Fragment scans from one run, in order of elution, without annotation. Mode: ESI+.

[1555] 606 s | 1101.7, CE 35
1083.7,"188"
1083.0,"31"
1043.4,"240"
988.3,"38"
892.2,"81"
891.3,"63"
745.2,"35"
665.3,"1000"
647.3,"267"
632.2,"57"
607.3,"116"
504.3,"44"
486.3,"64"
485.3,"150"
357.2,"35"
339.2,"75"

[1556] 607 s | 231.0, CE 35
222.2,"72"
214.2,"181"
213.0,"619"
212.2,"347"
201.1,"147"
199.3,"117"
196.1,"217"
195.2,"219"
194.1,"133"
189.4,"99"
187.2,"102"
185.1,"1000"
172.2,"70"
171.3,"68"
169.1,"96"
167.2,"36"
159.2,"39"
157.2,"40"
155.9,"34"
149.0,"106"
148.2,"46"
139.0,"62"
132.2,"759"
129.1,"67"
116.5,"55"
113.2,"36"

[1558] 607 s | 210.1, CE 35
192.9,"1000"
175.0,"69"

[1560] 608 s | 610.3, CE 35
578.2,"83"
577.2,"234"
449.2,"224"
448.2,"1000"
436.2,"117"
398.2,"233"
397.2,"1000"
368.2,"117"
366.3,"50"
365.3,"145"
236.2,"87"
195.1,"173"
174.2,"32"

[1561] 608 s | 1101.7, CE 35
1083.6,"226"
1043.3,"140"
988.3,"49"
970.3,"42"
892.5,"38"
891.3,"33"
873.6,"30"
834.2,"31"
745.5,"32"
665.3,"1000"
647.3,"249"
632.3,"50"
607.2,"90"
514.2,"40"
504.2,"84"
486.3,"78"
485.2,"133"
339.1,"78"

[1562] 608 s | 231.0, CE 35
214.2,"104"
213.1,"945"
200.1,"120"
199.5,"50"
196.3,"54"
189.2,"61"
187.0,"76"
185.1,"634"
183.8,"112"
182.1,"34"
175.3,"68"
173.4,"43"
155.2,"46"
149.1,"34"
146.9,"43"
132.2,"1000"
115.1,"41"
102.0,"41"
98.3,"75"
87.2,"48"
70.1,"32"

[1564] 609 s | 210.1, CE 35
192.9,"1000"
175.1,"64"

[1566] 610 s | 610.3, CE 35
578.2,"86"
577.2,"227"
449.2,"234"
448.2,"1000"
436.1,"128"
398.2,"238"
397.2,"976"
368.2,"107"
366.2,"47"
365.2,"149"
236.2,"89"
195.1,"172"

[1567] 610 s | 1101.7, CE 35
1083.6,"251"
1043.3,"161"
988.5,"34"
892.4,"76"
891.4,"79"
859.3,"31"
665.3,"1000"
647.2,"227"
607.3,"128"
514.2,"44"
504.3,"37"
486.3,"62"
485.3,"175"
391.2,"46"
339.1,"63"

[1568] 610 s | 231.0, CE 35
224.7,"221"
214.1,"315"
213.2,"1000"
211.9,"352"
203.3,"31"
202.2,"120"
201.0,"96"
199.0,"42"
196.0,"57"
195.2,"53"
194.1,"98"
186.9,"88"
185.3,"292"
183.5,"46"
182.1,"111"
175.3,"69"
159.3,"114"
157.2,"46"
155.1,"53"
143.2,"251"
141.3,"99"
137.2,"72"
132.2,"608"
112.0,"65"
89.2,"65"
86.0,"31"

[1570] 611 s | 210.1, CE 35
192.9,"1000"
175.0,"65"

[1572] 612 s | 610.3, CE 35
578.3,"89"
577.2,"243"
449.2,"234"
448.1,"1000"
436.1,"123"
398.2,"222"
397.2,"987"
368.2,"109"
366.2,"59"
365.2,"135"
236.1,"91"
224.1,"38"
195.1,"187"
174.2,"33"

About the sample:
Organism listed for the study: Spinacia oleracea
Acquired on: LTQ-FT (Thermo Fisher Scientific)
This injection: treatment: normal film; organism: Spinacia oleracea; tissue: leaf; cultivar: Nihon
Accession: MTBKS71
